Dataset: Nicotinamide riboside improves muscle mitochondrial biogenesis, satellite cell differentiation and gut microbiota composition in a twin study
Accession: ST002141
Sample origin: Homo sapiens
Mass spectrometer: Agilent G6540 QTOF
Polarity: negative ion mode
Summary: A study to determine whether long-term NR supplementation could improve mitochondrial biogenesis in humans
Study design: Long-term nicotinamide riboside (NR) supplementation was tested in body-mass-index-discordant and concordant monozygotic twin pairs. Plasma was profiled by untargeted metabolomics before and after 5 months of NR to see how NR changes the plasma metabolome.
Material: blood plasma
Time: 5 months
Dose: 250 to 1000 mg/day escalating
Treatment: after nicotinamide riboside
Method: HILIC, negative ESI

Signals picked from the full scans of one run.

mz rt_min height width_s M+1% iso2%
616.997 4.45 9.3e2 17 - -
486.998 4.45 9.0e2 11 - -
346.992 4.45 8.3e2 5 - -
607.004 4.46 1.1e3 10 - -
362.990 4.46 1.1e3 4 - -
493.001 4.46 9.0e2 5 - -
448.994 4.46 8.1e2 6 - -
440.995 4.47 1.2e3 16 - -
416.993 4.47 1.1e3 4 - -
506.995 4.47 1.1e3 16 - -
675.003 4.47 1.0e3 16 - -
352.993 4.47 1.0e3 12 - -
709.004 4.47 8.8e2 59 - -
765.005 4.47 8.7e2 14 - -
348.992 4.47 8.7e2 13 - -
609.005 4.47 8.0e2 9 - -
480.999 4.48 1.0e3 9 - -
468.990 4.48 1.0e3 9 - -
505.001 4.48 9.9e2 21 - -
763.001 4.48 9.5e2 20 - -
542.996 4.48 9.0e2 21 - -
388.994 4.48 8.4e2 11 - -
250.991 4.48 8.4e2 12 - -
672.991 4.48 8.2e2 3 - -
562.989 4.48 8.0e2 5 - -
394.990 4.49 1.1e3 10 - -
298.995 4.49 9.9e2 28 - -
382.998 4.49 9.4e2 8 - -
366.994 4.49 9.1e2 5 - -
558.999 4.49 8.3e2 7 - -
726.997 4.49 8.3e2 13 - -
372.996 4.49 8.2e2 5 - -
515.001 4.49 8.2e2 4 - -
389.000 4.49 8.2e2 7 - -
728.999 4.49 8.0e2 8 - -
294.988 4.50 1.2e3 8 - -
434.997 4.50 1.1e3 8 - -
450.994 4.50 1.0e3 7 - -
436.994 4.50 9.9e2 9 - -
595.002 4.50 9.7e2 13 - -
622.993 4.50 8.7e2 8 - -
720.996 4.50 8.6e2 8 - -
356.995 4.51 1.3e3 9 - -
422.998 4.51 1.1e3 11 - -
508.995 4.51 1.0e3 23 - -
587.002 4.51 9.5e2 7 - -
612.995 4.51 9.0e2 5 - -
418.996 4.51 9.0e2 5 - -
484.993 4.51 8.9e2 5 - -
306.999 4.51 8.2e2 7 - -
376.987 4.52 1.1e3 7 - -
258.997 4.52 9.8e2 2 - -
386.990 4.52 8.5e2 4 - -
398.996 4.52 8.2e2 5 - -
268.985 4.53 1.1e3 13 - -
588.992 4.53 1.0e3 8 - -
322.993 4.53 1.0e3 7 - -
432.995 4.53 9.7e2 5 - -
230.989 4.53 9.5e2 4 - -
488.990 4.53 8.6e2 6 - -
572.991 4.53 8.3e2 3 - -
470.996 4.54 9.3e2 9 - -
1404.748 4.65 9.5e2 8 51 -
1098.805 4.66 1.1e3 10 - -
1234.776 4.67 1.0e3 6 - -
962.827 4.68 1.2e3 7 - -
826.855 4.68 1.0e3 9 - -
1030.816 4.68 9.0e2 10 - -
540.992 4.71 9.0e2 20 - -
894.841 4.72 1.1e3 11 - -
522.997 4.72 9.3e2 16 - -
603.001 4.72 8.7e2 5 - -
597.001 4.72 8.7e2 12 - -
338.993 4.73 9.4e2 7 - -
264.991 4.74 8.7e2 8 - -
406.998 4.75 9.0e2 7 - -
320.998 4.75 8.3e2 11 - -
344.984 4.76 1.1e3 5 - -
366.991 4.76 8.3e2 6 - -
598.999 4.77 8.8e2 27 - -
340.996 4.77 8.1e2 9 - -
490.998 4.77 8.1e2 8 - -
426.993 4.78 1.1e3 4 - -
602.994 4.78 8.5e2 14 - -
532.997 4.78 8.3e2 9 - -
571.000 4.79 9.3e2 4 - -
432.991 4.79 8.4e2 5 - -
654.999 4.79 8.4e2 2 - -
631.004 4.80 1.0e3 6 - -
444.993 4.80 9.1e2 17 - -
450.992 4.80 9.0e2 18 - -
605.001 4.81 8.7e2 14 - -
436.992 4.81 8.1e2 6 - -
358.996 4.82 1.1e3 18 - -
500.996 4.82 8.9e2 28 - -
692.994 4.82 8.8e2 11 - -
478.995 4.82 8.4e2 4 - -
590.996 4.82 8.2e2 11 - -
510.881 4.83 9.2e2 7 - -
356.995 4.85 1.0e3 13 - -
622.997 4.85 8.6e2 23 - -
552.995 4.86 9.5e2 20 - -
332.997 4.86 9.2e2 12 - -
410.993 4.86 8.7e2 12 - -
542.998 4.86 8.2e2 11 - -
537.003 4.87 9.5e2 8 - -
558.994 4.87 8.6e2 12 - -
473.002 4.89 1.0e3 15 - -
382.996 4.90 9.1e2 13 - -
567.001 4.90 9.0e2 20 - -
502.996 4.90 8.0e2 7 - -
484.996 4.91 9.9e2 32 - -
626.996 4.91 8.0e2 9 - -
468.993 4.92 9.8e2 20 - -
518.997 4.93 9.4e2 12 - -
380.997 4.93 8.9e2 19 - -
705.001 4.93 8.6e2 18 - -
414.993 4.94 8.8e2 9 - -
570.997 4.94 8.4e2 22 - -
550.993 4.94 8.3e2 12 - -
316.992 4.94 8.3e2 6 - -
423.004 4.95 9.3e2 2 - -
434.997 4.95 9.2e2 9 - -
374.992 4.96 1.1e3 15 - -
296.997 4.96 1.0e3 20 - -
522.998 4.96 1.0e3 32 - -
544.989 4.96 8.3e2 5 - -
302.999 4.97 8.4e2 5 - -
456.995 4.98 9.1e2 45 - -
547.001 4.98 8.1e2 9 - -
341.003 4.99 1.1e3 10 - -
472.996 4.99 1.0e3 24 - -
503.000 4.99 9.0e2 6 - -
476.989 4.99 8.7e2 10 - -
618.996 4.99 8.5e2 17 - -
426.988 5.00 1.1e3 6 - -
256.986 5.00 1.1e3 4 - -
540.999 5.00 1.0e3 12 - -
318.990 5.00 9.9e2 5 - -
435.004 5.00 9.6e2 4 - -
370.994 5.00 9.2e2 8 - -
466.998 5.01 9.3e2 6 - -
588.995 5.01 9.2e2 20 - -
154.974 5.01 9.1e2 15 - -
430.996 5.01 9.0e2 20 - -
587.011 5.01 8.7e2 5 - -
529.000 5.01 8.5e2 13 - -
703.003 5.01 8.3e2 6 - -
664.999 5.01 8.2e2 27 - -
751.009 5.01 8.2e2 7 - -
346.995 5.01 8.1e2 34 - -
180.988 5.02 1.2e3 34 - -
350.992 5.02 1.1e3 22 - -
416.997 5.02 1.0e3 34 - -
633.000 5.02 1.0e3 7 - -
250.993 5.02 1.0e3 4 - -
428.987 5.02 9.9e2 9 - -
420.998 5.02 9.4e2 18 - -
542.994 5.02 8.5e2 6 - -
569.000 5.02 8.2e2 15 - -
801.004 5.02 8.1e2 8 - -
693.006 5.02 8.1e2 6 - -
316.948 5.03 1.3e3 8 - -
307.000 5.03 1.2e3 10 - -
368.994 5.03 1.1e3 12 - -
300.995 5.03 9.4e2 15 - -
424.992 5.03 9.2e2 15 - -
444.987 5.03 9.2e2 20 - -
508.996 5.03 8.9e2 21 - -
252.990 5.03 8.8e2 5 - -
228.992 5.03 8.7e2 8 - -
651.011 5.03 8.4e2 4 - -
352.994 5.03 8.1e2 6 - -
432.994 5.04 1.1e3 7 - -
336.992 5.04 1.1e3 31 - -
615.000 5.04 9.1e2 35 - -
661.009 5.04 8.7e2 17 - -
412.999 5.04 8.7e2 5 - -
699.005 5.04 8.5e2 28 - -
621.008 5.04 8.2e2 5 - -
512.998 5.04 8.2e2 13 - -
186.104 5.04 8.2e2 26 - -
488.997 5.05 8.6e2 9 - -
709.011 5.06 9.2e2 6 - -
460.995 5.06 8.8e2 20 - -
384.938 5.06 8.3e2 10 - -
516.997 5.07 9.3e2 38 - -
625.001 5.07 8.8e2 22 - -
420.994 5.08 1.0e3 4 - -
314.991 5.08 9.1e2 29 - -
544.991 5.08 8.7e2 12 - -
470.999 5.09 9.9e2 44 - -
532.999 5.09 9.7e2 22 - -
400.990 5.09 8.5e2 4 - -
386.992 5.10 1.2e3 35 - -
454.998 5.11 1.0e3 32 - -
462.989 5.11 8.2e2 7 - -
644.987 5.11 8.1e2 8 - -
534.994 5.12 8.5e2 9 - -
240.993 5.12 8.1e2 10 - -
295.063 5.13 8.2e2 6 - -
572.994 5.13 8.0e2 7 - -
490.990 5.14 1.0e3 10 - -
617.002 5.15 8.3e2 9 - -
418.995 5.17 1.2e3 33 - -
344.990 5.17 1.1e3 6 - -
338.998 5.17 1.1e3 12 - -
574.999 5.17 9.9e2 21 - -
455.005 5.17 8.8e2 6 - -
212.996 5.17 8.5e2 12 - -
555.005 5.17 8.0e2 9 - -
332.993 5.17 8.0e2 12 - -
394.990 5.18 1.2e3 9 - -
540.994 5.18 1.1e3 10 - -
410.991 5.18 8.3e2 12 - -
458.990 5.19 1.1e3 32 - -
354.991 5.19 9.1e2 18 - -
654.997 5.19 8.5e2 23 - -
298.995 5.19 8.1e2 6 - -
508.990 5.20 1.0e3 6 - -
362.988 5.20 9.5e2 6 - -
629.001 5.20 9.1e2 34 - -
636.998 5.20 8.6e2 24 - -
383.000 5.21 1.2e3 17 - -
442.999 5.21 9.4e2 12 - -
605.001 5.21 9.1e2 10 - -
413.003 5.21 8.9e2 7 - -
486.996 5.21 8.6e2 7 - -
394.983 5.22 1.2e3 32 - -
498.998 5.22 1.0e3 46 - -
378.997 5.22 9.2e2 18 - -
447.004 5.22 8.8e2 3 - -
518.999 5.22 8.7e2 31 - -
404.992 5.22 8.3e2 3 - -
306.998 5.23 1.2e3 17 - -
334.996 5.23 1.1e3 14 - -
314.990 5.23 1.1e3 9 - -
406.993 5.23 1.1e3 17 - -
554.994 5.23 9.9e2 17 - -
105.019 5.23 9.5e2 11 - -
621.004 5.23 9.1e2 10 - -
735.000 5.23 8.6e2 26 - -
320.999 5.23 8.2e2 9 - -
688.997 5.23 8.2e2 13 - -
599.003 5.23 8.2e2 8 - -
373.001 5.25 1.0e3 9 - -
422.999 5.25 1.0e3 18 - -
254.989 5.25 9.7e2 18 - -
550.997 5.25 9.5e2 50 - -
591.001 5.25 9.1e2 12 - -
392.999 5.25 8.8e2 5 - -
661.009 5.25 8.7e2 10 - -
733.004 5.25 8.5e2 13 - -
530.988 5.25 8.4e2 5 - -
168.990 5.25 8.4e2 24 - -
506.998 5.25 8.1e2 9 - -
438.996 5.26 1.0e3 37 - -
426.988 5.26 1.0e3 32 - -
302.990 5.26 9.9e2 14 - -
256.987 5.26 9.9e2 6 - -
400.998 5.26 9.7e2 15 - -
843.008 5.26 8.6e2 32 - -
659.005 5.26 8.6e2 4 - -
610.995 5.26 8.3e2 9 - -
496.996 5.26 8.1e2 12 - -
259.001 5.27 1.1e3 18 - -
473.000 5.27 1.0e3 23 42 -
450.995 5.27 1.0e3 35 - -
505.000 5.27 1.0e3 21 - -
288.999 5.27 9.6e2 4 - -
726.997 5.27 8.8e2 10 - -
302.992 5.27 8.6e2 16 - -
388.994 5.27 8.6e2 6 - -
552.996 5.27 8.6e2 18 - -
719.004 5.27 8.3e2 10 - -
620.992 5.27 8.2e2 7 - -
711.004 5.27 8.2e2 28 - -
396.993 5.28 1.1e3 13 - -
432.995 5.28 1.0e3 6 - -
242.988 5.28 8.9e2 26 - -
686.999 5.28 8.2e2 29 - -
374.991 5.29 1.1e3 26 - -
318.988 5.29 1.1e3 11 - -
476.993 5.29 1.0e3 12 - -
583.000 5.29 9.8e2 28 - -
176.998 5.29 9.1e2 24 - -
751.003 5.29 8.3e2 11 - -
487.004 5.29 8.3e2 12 - -
226.996 5.30 1.1e3 15 - -
458.993 5.30 1.0e3 14 - -
500.995 5.30 9.9e2 16 - -
578.997 5.30 8.9e2 9 - -
647.006 5.30 8.6e2 23 - -
644.995 5.30 8.5e2 15 - -
656.997 5.30 8.4e2 17 - -
240.991 5.30 8.1e2 4 - -
538.999 5.30 8.0e2 18 - -
464.994 5.31 9.2e2 18 - -
448.995 5.31 8.2e2 22 - -
468.994 5.32 1.1e3 18 - -
482.992 5.32 9.3e2 9 - -
767.004 5.32 8.5e2 42 - -
422.998 5.33 1.1e3 20 - -
316.949 5.33 1.0e3 13 - -
667.003 5.33 8.8e2 11 - -
602.999 5.33 8.1e2 32 - -
368.996 5.34 1.2e3 20 - -
59.014 5.34 1.1e3 10 - -
700.996 5.34 1.0e3 7 - -
402.997 5.34 9.1e2 60 - -
580.999 5.34 8.7e2 14 - -
503.000 5.34 8.6e2 17 - -
646.997 5.34 8.5e2 9 - -
322.989 5.34 8.2e2 4 - -
118.993 5.35 1.1e3 24 - -
570.998 5.35 9.6e2 3 - -
101.024 5.35 9.2e2 18 - -
641.000 5.35 8.4e2 26 - -
560.990 5.35 8.1e2 4 - -
404.996 5.36 1.0e3 21 - -
149.045 5.36 9.7e2 12 - -
534.997 5.36 9.6e2 12 - -
424.991 5.36 8.9e2 30 - -
619.005 5.36 8.4e2 23 - -
291.005 5.36 8.2e2 10 - -
520.996 5.36 8.1e2 30 - -
747.007 5.36 8.1e2 9 - -
240.996 5.37 9.7e2 5 - -
452.997 5.37 9.6e2 54 - -
224.997 5.37 9.0e2 10 - -
292.986 5.38 1.0e3 7 - -
601.003 5.38 9.0e2 4 - -
212.995 5.38 9.0e2 5 - -
828.997 5.38 8.9e2 7 - -
506.993 5.38 8.9e2 11 - -
284.995 5.38 8.7e2 21 - -
318.991 5.38 8.6e2 6 - -
286.991 5.38 8.3e2 27 - -
370.990 5.38 8.2e2 6 - -
272.996 5.38 8.1e2 4 - -
292.989 5.39 1.0e3 23 - -
388.999 5.39 9.3e2 9 - -
572.994 5.39 8.9e2 22 - -
514.996 5.39 8.9e2 3 - -
531.006 5.39 8.3e2 5 - -
312.992 5.39 8.1e2 4 - -
440.996 5.40 1.2e3 30 - -
681.005 5.40 1.0e3 6 - -
236.999 5.40 8.9e2 7 - -
242.052 5.40 8.7e2 15 - -
316.988 5.40 8.4e2 7 - -
580.992 5.40 8.0e2 4 - -
436.992 5.40 8.0e2 21 - -
1033.989 5.41 1.1e3 60 - -
374.990 5.41 1.0e3 8 - -
336.996 5.41 1.0e3 6 - -
716.999 5.41 9.0e2 26 - -
382.996 5.41 9.0e2 34 - -
486.995 5.41 9.0e2 12 - -
304.993 5.41 8.9e2 17 - -
576.996 5.41 8.7e2 42 - -
342.991 5.41 8.6e2 15 - -
608.993 5.41 8.5e2 3 - -
544.989 5.41 8.3e2 6 - -
725.000 5.41 8.2e2 9 - -
354.997 5.42 1.1e3 13 - -
555.002 5.42 1.0e3 8 - -
488.997 5.42 9.8e2 19 - -
334.993 5.42 9.6e2 13 - -
322.995 5.42 9.5e2 3 - -
61.988 5.42 9.1e2 15 - -
530.992 5.42 9.0e2 11 - -
599.001 5.42 8.7e2 17 - -
490.995 5.43 1.2e3 13 - -
370.999 5.43 1.0e3 7 - -
482.996 5.43 9.0e2 9 - -
775.004 5.43 8.3e2 5 - -
687.006 5.43 8.0e2 9 - -
325.055 5.44 1.2e3 15 - -
331.000 5.44 1.2e3 4 - -
71.014 5.44 1.2e3 17 - -
356.998 5.44 1.1e3 11 - -
298.996 5.44 9.6e2 16 - -
262.994 5.44 9.6e2 31 - -
131.035 5.44 8.6e2 17 - -
228.992 5.44 8.5e2 12 - -
218.989 5.45 1.2e3 32 - -
291.001 5.45 1.0e3 4 - -
502.992 5.45 9.4e2 19 - -
344.986 5.46 1.0e3 13 - -
494.992 5.46 8.4e2 5 - -
632.998 5.46 8.3e2 24 - -
434.997 5.47 1.0e3 76 - -
569.001 5.47 9.4e2 13 - -
208.985 5.49 8.5e2 21 - -
400.991 5.49 8.1e2 2 - -
366.997 5.50 8.5e2 9 - -
654.999 5.50 8.3e2 26 - -
316.986 5.51 8.4e2 4 - -
191.996 5.52 1.2e3 4 - -
